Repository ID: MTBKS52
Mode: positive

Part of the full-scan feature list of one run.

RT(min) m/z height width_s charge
16.93 129.991 1.3e1 8 -
16.94 538.542 4.8e1 15 -
16.94 648.637 4.3e1 6 1
16.94 764.540 4.1e1 4 -
16.94 445.324 2.3e1 4 -
16.94 571.487 2.2e1 6 -
16.94 452.416 1.0e1 3 -
16.95 672.637 3.1e1 6 -
16.95 663.465 3.1e1 6 -
16.95 560.522 2.9e1 5 -
16.95 512.517 2.4e1 5 -
16.95 707.477 2.3e1 4 -
16.95 629.588 1.8e1 6 -
16.95 544.482 1.7e1 7 -
16.95 662.667 3.5e1 8 -
16.95 648.646 3.5e1 5 -
16.95 1066.570 2.6e1 3 -
16.95 631.595 1.5e1 4 -
16.95 499.409 1.0e1 6 -
16.96 966.617 5.0e1 3 -
16.96 616.572 3.4e1 5 -
16.96 593.587 2.6e1 4 -
16.96 539.529 2.5e1 5 -
16.96 628.588 2.3e1 11 -
16.96 714.677 1.9e1 5 -
16.96 684.651 1.9e1 3 -
16.96 102.094 1.6e1 5 -
16.96 886.513 1.2e1 3 -
16.97 1895.169 5.0e1 5 -
16.97 927.560 3.3e1 4 -
16.97 1067.589 2.1e1 3 -
16.97 523.501 1.8e1 4 -
16.97 1029.583 1.7e1 2 -
16.98 775.537 3.2e1 4 -
16.98 522.508 2.6e1 7 -
16.98 617.588 1.8e1 6 -
16.99 575.542 2.9e1 7 -
16.99 445.320 2.8e1 4 -
17.00 360.333 4.6e1 5 -
17.00 619.605 2.6e1 3 -
17.00 1017.652 1.4e1 3 -
17.01 339.663 4.3e1 4 -
17.01 1277.929 3.3e1 3 -
17.01 660.653 2.9e1 10 -
17.01 757.552 2.6e1 5 -
17.01 198.189 2.3e1 4 -
17.01 352.325 1.9e1 4 -
17.01 335.268 3.5e1 5 -
17.01 585.465 3.5e1 4 -
17.01 268.270 3.4e1 3 -
17.01 951.573 3.0e1 6 -
17.01 686.460 2.1e1 3 -
17.02 595.484 5.1e1 3 -
17.02 1038.668 3.5e1 4 -
17.02 1037.659 2.2e1 8 -
17.02 559.497 2.1e1 5 -
17.02 514.540 1.1e1 3 -
17.04 549.514 2.5e1 4 -
17.04 1870.076 2.1e1 4 -
17.04 1872.105 1.6e1 4 -
17.04 393.303 1.5e1 5 -
17.04 918.560 1.4e1 5 -
17.05 981.651 4.6e1 8 -
17.05 1038.685 4.5e1 10 1
17.05 335.266 4.1e1 4 -
17.05 680.689 2.8e1 4 -
17.05 529.411 2.4e1 5 -
17.05 598.636 2.2e1 6 -
17.05 623.522 1.9e1 7 -
17.06 630.604 4.9e1 10 -
17.06 967.569 3.4e1 3 -
17.06 757.539 3.1e1 5 -
17.06 1006.578 2.6e1 8 -
17.06 587.528 2.6e1 6 -
17.06 862.529 1.6e1 3 -
17.06 713.466 1.4e1 5 -
17.06 604.591 5.0e1 4 -
17.06 574.532 3.8e1 9 -
17.06 978.575 3.7e1 4 -
17.06 1900.187 3.6e1 6 -
17.06 902.554 3.3e1 4 -
17.06 510.495 2.6e1 8 -
17.06 629.576 2.2e1 7 -
17.06 570.603 1.9e1 6 -
17.06 533.368 1.6e1 4 -
17.06 500.531 1.3e1 5 -
17.07 582.599 5.2e1 7 -
17.07 916.489 4.9e1 8 -
17.07 648.654 4.7e1 5 -
17.07 775.552 4.5e1 3 -
17.07 565.544 4.1e1 4 -
17.07 1005.594 3.8e1 5 -
17.07 1016.635 3.3e1 6 -
17.07 984.659 2.3e1 7 -
17.07 532.494 2.3e1 14 -
17.07 938.598 2.2e1 11 -
17.07 943.598 2.1e1 3 -
17.07 879.474 2.0e1 4 -
17.07 1831.081 1.6e1 7 -
17.07 440.370 1.6e1 3 -
